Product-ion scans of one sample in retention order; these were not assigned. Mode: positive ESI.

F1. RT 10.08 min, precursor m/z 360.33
(152.15,63)
(158.96,161)
(217.06,42)
(225.07,46)
(226.95,51)
(233.08,41)
(239.11,55)
(248.33,41)
(254.76,50)
(267.27,90)
(285.27,40)
(294.00,40)
(296.56,40)
(316.62,45)
(320.37,44)
(345.77,42)
(356.38,55)
(358.19,55)
(360.22,57)
(360.27,43)
(360.32,999)
(360.41,51)

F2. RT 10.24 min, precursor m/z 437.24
(162.88,62)
(169.06,55)
(173.08,53)
(184.90,66)
(226.96,68)
(238.91,54)
(239.15,54)
(242.93,50)
(252.88,53)
(265.96,52)
(280.17,65)
(290.41,53)
(303.60,64)
(313.92,57)
(320.86,62)
(364.84,56)
(365.10,82)
(367.00,49)
(401.27,55)
(434.21,59)
(437.24,999)
(437.30,61)

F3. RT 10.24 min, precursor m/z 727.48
(158.96,103)
(207.12,118)
(217.08,114)
(223.64,106)
(239.61,131)
(243.94,114)
(255.95,127)
(285.15,120)
(313.28,112)
(317.90,103)
(336.84,103)
(365.11,114)
(415.29,135)
(425.28,127)
(430.94,118)
(504.95,118)
(543.92,97)
(659.24,110)
(660.80,101)
(661.54,137)
(670.61,99)
(727.46,999)

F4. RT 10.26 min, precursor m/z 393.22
(109.16,87)
(139.82,81)
(141.32,74)
(149.03,107)
(157.12,94)
(158.79,76)
(167.04,99)
(180.88,63)
(254.87,76)
(257.03,89)
(258.14,89)
(294.81,68)
(296.11,66)
(308.36,64)
(346.78,78)
(353.07,86)
(376.84,69)
(391.16,81)
(393.21,999)
(393.28,89)

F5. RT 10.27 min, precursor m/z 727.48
(143.91,103)
(171.90,130)
(209.86,112)
(218.92,110)
(220.93,123)
(226.95,101)
(252.88,105)
(320.86,112)
(388.32,99)
(401.94,101)
(404.93,110)
(459.19,105)
(521.02,130)
(524.83,101)
(540.89,157)
(549.86,125)
(589.87,103)
(601.32,130)
(655.36,143)
(712.58,101)
(725.60,139)
(727.46,999)

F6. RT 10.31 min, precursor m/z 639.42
(151.15,84)
(158.96,90)
(226.95,147)
(243.12,105)
(255.13,90)
(255.23,104)
(294.94,85)
(296.87,94)
(374.37,100)
(401.94,89)
(477.28,90)
(484.83,105)
(569.30,129)
(569.34,170)
(598.17,87)
(609.37,87)
(618.62,94)
(620.64,85)
(634.12,89)
(637.54,137)
(637.66,85)
(639.41,999)

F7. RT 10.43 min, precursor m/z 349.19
(149.12,47)
(190.36,63)
(219.98,43)
(222.80,50)
(251.16,52)
(257.20,41)
(270.04,61)
(279.14,40)
(284.97,64)
(347.13,72)
(349.18,999)

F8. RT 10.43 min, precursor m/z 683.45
(105.07,93)
(158.96,87)
(174.08,98)
(227.95,100)
(270.97,79)
(275.93,93)
(331.17,79)
(342.62,95)
(358.42,92)
(475.51,102)
(479.17,92)
(490.89,75)
(515.04,93)
(527.88,74)
(563.41,79)
(579.48,80)
(640.54,89)
(643.59,84)
(681.49,72)
(683.27,72)
(683.36,77)
(683.43,999)

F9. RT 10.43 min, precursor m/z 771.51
(158.97,125)
(184.08,94)
(208.78,94)
(226.95,431)
(247.20,90)
(248.96,89)
(309.12,123)
(316.95,85)
(339.19,85)
(362.92,111)
(364.11,85)
(430.91,137)
(498.90,149)
(568.01,97)
(715.45,87)
(746.83,94)
(767.53,172)
(767.81,97)
(768.59,130)
(771.34,108)
(771.48,999)
(771.57,156)

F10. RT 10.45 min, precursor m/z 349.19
(107.96,37)
(129.99,40)
(135.04,49)
(165.03,44)
(177.01,70)
(194.87,40)
(206.27,58)
(222.13,38)
(226.94,37)
(238.94,44)
(244.22,37)
(245.90,49)
(250.85,52)
(311.24,45)
(318.16,53)
(327.40,42)
(342.33,37)
(347.09,39)
(347.13,37)
(347.17,117)
(347.28,52)
(349.18,999)

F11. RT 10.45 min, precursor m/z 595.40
(99.48,116)
(215.08,102)
(256.91,88)
(266.97,104)
(281.94,95)
(301.30,102)
(331.14,88)
(362.54,109)
(388.94,98)
(441.43,106)
(448.56,107)
(456.84,100)
(459.90,88)
(467.73,88)
(510.32,100)
(525.28,136)
(547.28,97)
(560.80,93)
(592.43,90)
(593.36,111)
(595.26,111)
(595.38,999)

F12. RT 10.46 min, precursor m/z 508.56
(141.00,70)
(151.97,75)
(184.89,81)
(204.60,81)
(216.94,86)
(230.93,96)
(256.26,115)
(284.28,68)
(306.89,81)
(311.29,72)
(312.32,89)
(337.69,75)
(350.23,72)
(351.17,67)
(370.07,78)
(374.90,68)
(438.23,70)
(449.79,70)
(467.17,77)
(506.50,81)
(508.33,114)
(508.54,999)

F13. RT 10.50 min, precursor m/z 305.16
(122.10,58)
(128.92,52)
(160.97,40)
(170.55,73)
(174.88,65)
(185.63,61)
(191.22,61)
(207.98,73)
(210.12,50)
(215.01,47)
(236.94,57)
(238.36,40)
(264.03,58)
(266.97,41)
(281.07,49)
(287.10,41)
(303.10,102)
(303.14,56)
(304.85,64)
(305.11,102)
(305.16,999)

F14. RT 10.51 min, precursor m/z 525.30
(158.97,81)
(184.89,68)
(226.94,70)
(229.03,87)
(261.13,94)
(265.97,70)
(289.13,81)
(320.87,168)
(341.52,87)
(361.10,92)
(386.98,76)
(417.74,71)
(425.18,84)
(455.26,78)
(480.22,70)
(519.33,75)
(522.16,68)
(522.30,162)
(522.58,71)
(523.60,81)
(525.29,999)
(525.38,117)

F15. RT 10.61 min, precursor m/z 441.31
(129.99,27)
(155.03,28)
(159.12,30)
(200.83,29)
(203.09,34)
(210.12,37)
(211.77,28)
(247.16,24)
(261.57,42)
(266.96,28)
(273.13,32)
(315.12,25)
(315.16,36)
(335.00,35)
(352.56,29)
(375.25,24)
(412.90,30)
(438.24,68)
(439.28,30)
(441.19,25)
(441.30,999)
(441.48,27)

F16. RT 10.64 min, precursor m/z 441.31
(133.98,24)
(148.36,35)
(154.11,26)
(185.57,35)
(218.92,34)
(248.13,24)
(303.76,27)
(305.97,27)
(313.12,30)
(315.16,27)
(324.88,28)
(331.88,29)
(336.97,27)
(366.67,28)
(401.28,27)
(403.30,27)
(421.15,24)
(438.24,36)
(438.78,26)
(441.22,26)
(441.30,999)
(441.64,24)

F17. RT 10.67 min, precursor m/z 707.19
(113.60,122)
(141.80,124)
(158.96,213)
(204.82,103)
(225.05,143)
(226.95,149)
(245.99,106)
(253.88,105)
(269.96,116)
(300.06,108)
(336.94,116)
(412.15,126)
(430.91,143)
(447.12,105)
(458.79,114)
(471.37,118)
(485.01,112)
(569.42,135)
(639.42,132)
(696.10,112)
(705.50,166)
(707.17,999)

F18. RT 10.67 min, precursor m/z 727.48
(156.99,83)
(158.96,210)
(200.95,85)
(214.89,83)
(216.93,83)
(226.95,90)
(265.97,98)
(298.91,88)
(308.23,105)
(341.95,95)
(388.85,85)
(413.27,95)
(440.95,92)
(441.30,193)
(657.38,92)
(657.46,93)
(717.83,134)
(724.14,209)
(725.13,258)
(725.36,88)
(727.14,146)
(727.46,999)

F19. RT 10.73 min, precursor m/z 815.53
(125.01,126)
(158.96,160)
(169.00,114)
(169.98,112)
(197.99,120)
(200.95,178)
(226.95,260)
(290.94,114)
(300.99,120)
(393.30,198)
(395.31,254)
(401.94,166)
(441.30,154)
(457.28,242)
(472.90,118)
(546.87,108)
(608.86,126)
(676.83,124)
(682.83,112)
(811.57,108)
(813.51,150)
(815.51,999)

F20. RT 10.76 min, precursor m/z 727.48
(173.08,73)
(215.16,75)
(226.95,124)
(293.23,67)
(372.70,68)
(396.79,56)
(415.36,60)
(440.96,55)
(502.04,59)
(556.43,59)
(600.79,57)
(613.08,57)
(656.20,82)
(661.53,80)
(667.38,65)
(684.82,62)
(693.56,61)
(719.30,55)
(724.91,63)
(725.49,116)
(727.39,56)
(727.46,999)

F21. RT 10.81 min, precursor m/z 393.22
(117.07,85)
(172.12,80)
(231.24,70)
(256.96,42)
(267.32,66)
(276.25,54)
(282.04,58)
(317.21,70)
(322.97,58)
(324.63,49)
(325.74,49)
(327.24,61)
(351.12,49)
(354.20,52)
(387.92,50)
(391.20,104)
(393.09,52)
(393.21,999)

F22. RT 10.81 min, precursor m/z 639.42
(155.08,59)
(164.92,58)
(165.01,58)
(222.18,67)
(226.96,71)
(242.92,58)
(283.26,66)
(294.94,73)
(325.05,76)
(336.92,66)
(411.31,73)
(423.15,60)
(472.91,66)
(569.31,119)
(592.84,67)
(619.62,61)
(635.33,70)
(636.47,70)
(637.33,60)
(637.49,77)
(639.41,999)
(639.62,60)

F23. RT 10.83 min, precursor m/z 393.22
(129.99,89)
(135.01,58)
(150.04,97)
(158.97,71)
(186.02,66)
(186.89,64)
(202.32,66)
(211.00,67)
(226.95,60)
(255.93,85)
(259.28,64)
(270.01,70)
(325.06,59)
(338.91,62)
(362.69,85)
(390.26,60)
(391.21,70)
(391.24,64)
(391.27,63)
(393.21,999)
(393.27,62)
(393.48,66)

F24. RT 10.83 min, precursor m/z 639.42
(158.96,162)
(216.08,91)
(218.91,103)
(226.95,160)
(227.12,88)
(227.95,83)
(232.11,91)
(247.06,84)
(255.92,100)
(266.95,81)
(270.99,83)
(280.99,101)
(378.90,88)
(401.94,105)
(474.91,86)
(502.94,83)
(518.90,84)
(569.30,159)
(636.41,96)
(636.53,118)
(637.38,132)
(639.41,999)

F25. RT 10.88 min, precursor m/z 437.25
(168.04,46)
(184.89,95)
(236.04,53)
(243.04,64)
(287.75,54)
(295.19,55)
(308.16,63)
(315.14,59)
(320.86,53)
(352.96,47)
(388.86,50)
(395.20,55)
(418.02,54)
(434.13,47)
(435.17,68)
(435.23,51)
(435.33,64)
(435.40,49)
(436.95,58)
(437.24,999)
(437.30,63)
(437.38,51)

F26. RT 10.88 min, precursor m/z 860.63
(105.23,72)
(218.92,79)
(225.92,81)
(226.95,245)
(265.96,72)
(291.94,84)
(312.29,90)
(329.97,80)
(343.24,80)
(362.92,80)
(401.94,107)
(439.28,83)
(441.30,999)
(442.30,432)
(443.30,107)
(469.92,90)
(550.87,72)
(566.90,90)
(675.95,77)
(795.53,72)
(857.53,114)
(860.54,311)

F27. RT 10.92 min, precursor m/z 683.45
(158.96,124)
(166.84,70)
(175.09,71)
(226.95,66)
(227.20,71)
(248.23,81)
(359.76,76)
(441.30,65)
(442.32,75)
(481.26,62)
(544.97,62)
(573.35,88)
(579.00,80)
(589.68,76)
(613.34,163)
(649.41,63)
(663.47,75)
(678.44,68)
(679.41,81)
(681.38,83)
(681.42,137)
(683.43,999)

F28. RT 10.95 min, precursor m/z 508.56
(143.11,58)
(195.12,55)
(199.09,48)
(237.18,54)
(256.26,136)
(268.03,54)
(284.30,117)
(285.74,58)
(289.25,54)
(354.37,49)
(381.19,50)
(411.23,58)
(417.73,54)
(441.30,154)
(442.30,85)
(452.98,61)
(460.21,52)
(471.01,50)
(505.82,61)
(508.33,239)
(508.46,80)
(508.54,999)

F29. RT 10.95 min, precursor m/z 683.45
(108.96,57)
(132.07,69)
(145.00,54)
(145.96,54)
(173.08,48)
(215.14,67)
(226.95,62)
(283.02,51)
(372.33,50)
(438.88,54)
(451.24,54)
(469.92,46)
(481.00,51)
(484.61,53)
(508.15,49)
(535.57,59)
(549.94,55)
(604.55,47)
(613.35,89)
(635.35,51)
(680.61,45)
(683.43,999)

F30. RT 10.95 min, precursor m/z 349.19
(109.10,61)
(137.10,43)
(168.53,46)
(173.14,64)
(223.36,44)
(240.09,67)
(251.13,43)
(283.33,53)
(301.12,57)
(304.26,52)
(320.93,51)
(330.46,50)
(347.13,41)
(347.16,99)
(347.22,63)
(347.25,56)
(349.18,999)
(349.32,47)

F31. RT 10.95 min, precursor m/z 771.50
(158.97,260)
(185.11,102)
(209.24,114)
(226.95,483)
(227.96,104)
(243.29,123)
(255.06,114)
(268.12,121)
(304.97,114)
(362.93,231)
(413.27,112)
(430.91,370)
(436.85,106)
(460.93,108)
(498.90,317)
(499.90,106)
(566.89,235)
(702.85,118)
(736.40,119)
(767.58,104)
(769.60,157)
(771.49,999)

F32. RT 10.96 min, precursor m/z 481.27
(174.09,66)
(177.11,69)
(184.88,59)
(204.26,65)
(216.92,70)
(219.13,64)
(254.14,70)
(279.06,66)
(301.15,61)
(363.32,73)
(429.14,66)
(434.34,76)
(441.29,433)
(442.30,259)
(443.31,79)
(446.16,66)
(474.28,76)
(474.92,65)
(479.16,75)
(480.91,74)
(481.26,999)
(481.33,68)

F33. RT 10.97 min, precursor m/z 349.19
(106.28,53)
(119.09,52)
(155.08,46)
(158.42,56)
(196.25,47)
(197.98,66)
(213.01,44)
(216.17,42)
(233.47,74)
(257.22,47)
(283.02,65)
(303.29,55)
(305.96,56)
(347.13,57)
(347.17,59)
(347.67,48)
(348.82,45)
(349.13,42)
(349.18,999)

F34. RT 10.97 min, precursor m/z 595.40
(99.35,79)
(125.06,72)
(149.19,64)
(155.07,64)
(173.08,81)
(174.08,64)
(217.11,79)
(226.95,87)
(240.00,63)
(243.13,87)
(320.87,63)
(335.89,72)
(352.90,72)
(381.22,63)
(456.31,63)
(510.26,66)
(547.33,62)
(588.38,76)
(593.31,67)
(593.37,66)
(593.84,85)
(595.38,999)

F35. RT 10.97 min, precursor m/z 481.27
(113.08,70)
(115.65,72)
(133.09,102)
(155.28,77)
(178.12,76)
(200.65,70)
(207.11,77)
(227.16,67)
(276.15,93)
(292.24,66)
(304.97,66)
(337.17,84)
(355.23,80)
(420.44,77)
(441.30,428)
(442.30,157)
(445.40,69)
(449.74,74)
(479.77,74)
(481.15,81)
(481.20,72)
(481.26,999)

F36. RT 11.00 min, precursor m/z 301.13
(95.08,63)
(96.53,49)
(101.36,84)
(129.98,52)
(134.09,72)
(172.12,67)
(177.12,73)
(214.81,65)
(239.15,69)
(254.83,75)
(259.18,69)
(259.22,76)
(265.10,60)
(272.83,59)
(282.27,49)
(283.18,53)
(299.11,72)
(299.21,73)
(300.75,56)
(301.13,999)
(301.16,112)
(301.21,59)

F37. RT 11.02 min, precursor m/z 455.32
(148.07,46)
(163.09,34)
(175.11,32)
(185.89,38)
(194.93,34)
(279.87,30)
(301.13,41)
(313.37,34)
(315.15,37)
(318.87,33)
(329.17,38)
(337.43,31)
(353.11,41)
(375.24,30)
(384.01,34)
(420.24,41)
(453.23,68)
(453.29,34)
(453.79,41)
(454.98,31)
(455.07,43)
(455.31,999)

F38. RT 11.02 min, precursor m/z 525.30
(133.08,82)
(177.13,95)
(188.10,87)
(255.06,98)
(265.97,121)
(277.39,83)
(298.35,85)
(315.28,118)
(341.19,92)
(353.27,93)
(372.69,83)
(381.25,80)
(391.99,80)
(419.22,82)
(441.18,92)
(455.31,278)
(500.61,85)
(522.32,128)
(522.59,121)
(523.32,96)
(523.59,90)
(525.29,999)

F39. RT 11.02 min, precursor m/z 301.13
(97.11,67)
(138.28,78)
(184.89,65)
(184.98,87)
(189.05,57)
(197.01,67)
(199.06,70)
(209.97,68)
(221.15,57)
(231.00,52)
(248.73,76)
(264.87,92)
(283.17,71)
(299.12,97)
(299.18,143)
(299.24,71)
(301.09,65)
(301.12,999)
(301.16,137)
(301.23,81)

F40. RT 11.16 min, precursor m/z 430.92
(105.03,52)
(127.10,57)
(127.14,67)
(149.02,112)
(158.96,144)
(177.11,46)
(195.00,50)
(206.89,69)
(226.95,999)
(227.95,46)
(261.15,71)
(275.17,84)
(312.30,50)
(363.11,62)
(397.23,86)
(415.26,48)
(428.30,51)
(429.17,57)
(429.28,138)
(429.32,266)
(431.18,48)
(431.27,55)

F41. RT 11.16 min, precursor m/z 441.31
(127.14,82)
(129.99,77)
(184.18,99)
(189.01,77)
(200.92,84)
(207.03,77)
(233.77,98)
(244.72,103)
(255.12,77)
(265.96,75)
(283.14,112)
(315.16,80)
(341.16,77)
(371.24,78)
(375.97,84)
(425.41,75)
(438.23,101)
(439.24,209)
(439.29,96)
(439.67,134)
(441.19,117)
(441.30,999)

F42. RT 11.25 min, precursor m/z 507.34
(129.99,90)
(142.06,81)
(152.14,91)
(156.08,93)
(210.62,85)
(227.20,81)
(256.27,87)
(265.96,124)
(303.00,88)
(344.22,91)
(347.26,82)
(354.37,85)
(381.23,93)
(399.23,82)
(437.24,189)
(438.19,91)
(438.24,113)
(438.28,88)
(441.31,101)
(489.36,84)
(505.26,88)
(507.33,999)

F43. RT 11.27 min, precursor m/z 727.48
(158.97,58)
(177.16,56)
(184.98,65)
(188.70,72)
(200.95,61)
(216.93,67)
(224.11,68)
(226.95,84)
(240.24,54)
(243.94,63)
(361.27,59)
(430.92,56)
(469.94,55)
(482.97,61)
(494.43,55)
(639.33,74)
(651.85,80)
(664.45,61)
(678.18,57)
(724.51,126)
(727.29,62)
(727.46,999)

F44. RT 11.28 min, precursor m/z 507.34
(129.09,89)
(129.99,89)
(147.09,104)
(184.10,90)
(214.08,77)
(243.13,79)
(256.27,82)
(265.96,79)
(283.11,81)
(299.17,84)
(331.17,82)
(397.34,79)
(421.26,89)
(437.24,90)
(437.28,90)
(438.22,92)
(438.24,82)
(441.29,158)
(460.23,103)
(505.13,89)
(505.27,79)
(507.33,999)

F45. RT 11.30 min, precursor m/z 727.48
(158.96,56)
(188.61,47)
(226.95,168)
(265.97,107)
(307.83,47)
(329.10,51)
(362.93,49)
(521.95,47)
(538.94,55)
(540.36,47)
(561.40,49)
(566.89,58)
(592.98,80)
(594.92,49)
(657.36,69)
(685.43,96)
(693.44,47)
(723.50,55)
(724.50,63)
(725.41,58)
(727.46,999)
(727.54,99)

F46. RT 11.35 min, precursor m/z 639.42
(122.09,60)
(129.98,50)
(132.99,57)
(174.94,62)
(210.18,65)
(226.95,101)
(268.29,77)
(302.87,52)
(362.94,70)
(365.13,63)
(385.33,50)
(440.96,64)
(447.12,71)
(484.36,64)
(513.26,92)
(569.31,112)
(570.31,141)
(572.92,50)
(619.97,54)
(635.66,59)
(636.48,60)
(639.41,999)

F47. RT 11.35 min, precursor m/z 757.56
(149.02,63)
(149.04,69)
(158.96,124)
(184.08,63)
(200.95,66)
(226.95,255)
(227.95,66)
(239.97,81)
(284.92,67)
(344.96,73)
(348.99,66)
(362.92,168)
(401.94,73)
(446.89,77)
(551.59,77)
(556.86,121)
(562.90,66)
(736.50,78)
(754.52,73)
(755.46,299)
(757.46,128)
(757.54,999)

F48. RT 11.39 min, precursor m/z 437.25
(99.04,72)
(184.88,62)
(203.98,88)
(216.92,67)
(217.29,56)
(220.31,74)
(231.09,65)
(232.98,80)
(254.97,74)
(255.69,54)
(299.95,65)
(300.97,52)
(302.97,78)
(349.27,74)
(351.20,75)
(366.22,74)
(371.17,84)
(375.92,51)
(410.37,71)
(435.21,120)
(435.25,77)
(437.23,999)

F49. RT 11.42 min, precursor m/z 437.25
(103.04,82)
(128.16,97)
(152.11,68)
(165.01,59)
(202.55,65)
(234.00,69)
(241.92,75)
(278.17,62)
(286.42,61)
(291.20,64)
(318.06,84)
(326.68,74)
(356.32,64)
(388.85,74)
(392.27,71)
(397.24,74)
(422.39,65)
(434.25,61)
(434.76,72)
(435.22,121)
(435.34,84)
(437.24,999)

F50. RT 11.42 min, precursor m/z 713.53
(104.89,83)
(188.16,72)
(199.13,79)
(226.95,122)
(256.19,79)
(297.25,73)
(304.97,72)
(338.02,83)
(362.91,82)
(441.24,95)
(447.31,86)
(454.85,93)
(463.07,79)
(472.91,80)
(513.02,80)
(615.30,98)
(707.30,72)
(709.50,75)
(709.96,76)
(711.43,415)
(713.43,98)
(713.52,999)

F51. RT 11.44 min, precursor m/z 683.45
(104.41,59)
(158.96,59)
(173.11,67)
(175.95,64)
(199.09,56)
(226.95,65)
(265.28,67)
(265.97,116)
(283.26,59)
(375.17,75)
(377.68,73)
(412.85,59)
(415.14,83)
(429.28,61)
(548.00,71)
(599.48,73)
(634.67,56)
(635.69,67)
(681.42,95)
(683.37,64)
(683.44,999)
(683.67,95)

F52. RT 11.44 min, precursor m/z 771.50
(137.11,73)
(139.10,71)
(158.96,154)
(188.14,61)
(189.09,64)
(226.95,566)
(281.93,75)
(300.98,66)
(304.07,63)
(362.92,272)
(384.98,63)
(430.92,234)
(432.91,69)
(498.90,238)
(511.90,66)
(513.39,74)
(566.89,94)
(567.46,69)
(702.87,76)
(753.72,66)
(769.49,86)
(771.49,999)

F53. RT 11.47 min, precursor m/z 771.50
(110.03,87)
(112.19,81)
(158.97,147)
(209.04,75)
(226.95,556)
(295.24,86)
(313.03,99)
(353.30,86)
(362.92,161)
(363.95,86)
(413.29,77)
(417.92,81)
(430.91,363)
(469.94,103)
(498.89,212)
(508.93,77)
(532.02,77)
(566.89,183)
(634.88,94)
(769.46,100)
(771.40,148)
(771.49,999)

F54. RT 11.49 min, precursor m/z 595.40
(158.97,55)
(165.01,48)
(192.85,69)
(208.85,49)
(217.11,58)
(305.15,54)
(336.95,52)
(341.11,56)
(353.06,48)
(362.93,88)
(391.91,48)
(392.94,50)
(401.24,50)
(409.27,52)
(415.27,53)
(430.94,59)
(525.29,140)
(592.35,75)
(592.39,49)
(593.54,52)
(595.22,62)
(595.38,999)

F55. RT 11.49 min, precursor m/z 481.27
(154.95,98)
(214.10,93)
(216.12,77)
(236.99,79)
(240.44,74)
(276.15,74)
(308.40,93)
(315.19,74)
(316.12,103)
(317.16,74)
(420.35,76)
(441.30,357)
(442.30,210)
(448.77,79)
(456.44,80)
(457.02,80)
(464.32,92)
(468.24,79)
(477.91,90)
(478.16,76)
(478.26,84)
(481.26,999)

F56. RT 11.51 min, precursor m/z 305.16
(105.66,32)
(106.50,36)
(125.77,41)
(161.30,36)
(170.97,39)
(188.75,33)
(202.45,48)
(208.21,42)
(215.06,31)
(230.83,35)
(242.27,37)
(256.55,30)
(258.83,36)
(259.53,35)
(287.17,35)
(301.01,31)
(303.14,153)
(303.20,34)
(305.08,32)
(305.16,999)
(305.25,33)
(305.31,35)

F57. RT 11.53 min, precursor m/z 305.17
(95.11,32)
(113.06,38)
(113.29,34)
(123.11,36)
(151.94,36)
(183.11,52)
(186.12,32)
(187.51,32)
(238.95,30)
(246.44,31)
(249.09,38)
(261.92,31)
(265.14,42)
(266.78,39)
(271.93,47)
(291.78,37)
(303.11,100)
(303.51,34)
(305.11,42)
(305.16,999)
(305.24,27)

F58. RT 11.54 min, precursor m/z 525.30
(151.59,71)
(157.94,69)
(166.59,86)
(197.97,72)
(210.13,87)
(215.10,82)
(226.94,69)
(229.65,90)
(251.02,70)
(300.14,74)
(303.17,70)
(308.74,78)
(370.94,80)
(455.32,84)
(456.25,69)
(462.89,70)
(475.71,70)
(522.35,83)
(522.58,166)
(522.85,75)
(523.60,76)
(525.29,999)

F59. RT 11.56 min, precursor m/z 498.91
(117.36,70)
(133.08,71)
(158.96,194)
(158.98,80)
(162.82,68)
(207.02,70)
(208.24,67)
(217.10,71)
(226.95,999)
(227.95,90)
(228.96,118)
(254.29,66)
(287.15,67)
(294.94,99)
(343.30,64)
(362.93,138)
(364.09,79)
(429.15,75)
(430.92,127)
(455.31,76)
(498.78,76)
(499.31,71)

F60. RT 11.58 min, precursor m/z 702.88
(120.67,88)
(136.41,96)
(158.96,252)
(166.68,81)
(226.95,525)
(253.06,96)
(265.97,84)
(285.06,110)
(294.94,94)
(297.99,83)
(349.25,101)
(352.90,84)
(362.93,322)
(377.13,84)
(388.86,94)
(420.89,83)
(430.91,999)
(498.90,174)
(566.89,145)
(634.86,112)
(699.39,115)
(701.38,120)

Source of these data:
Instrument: maXis
Run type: blank
Title: Lung cysticFibrosis tandemMS
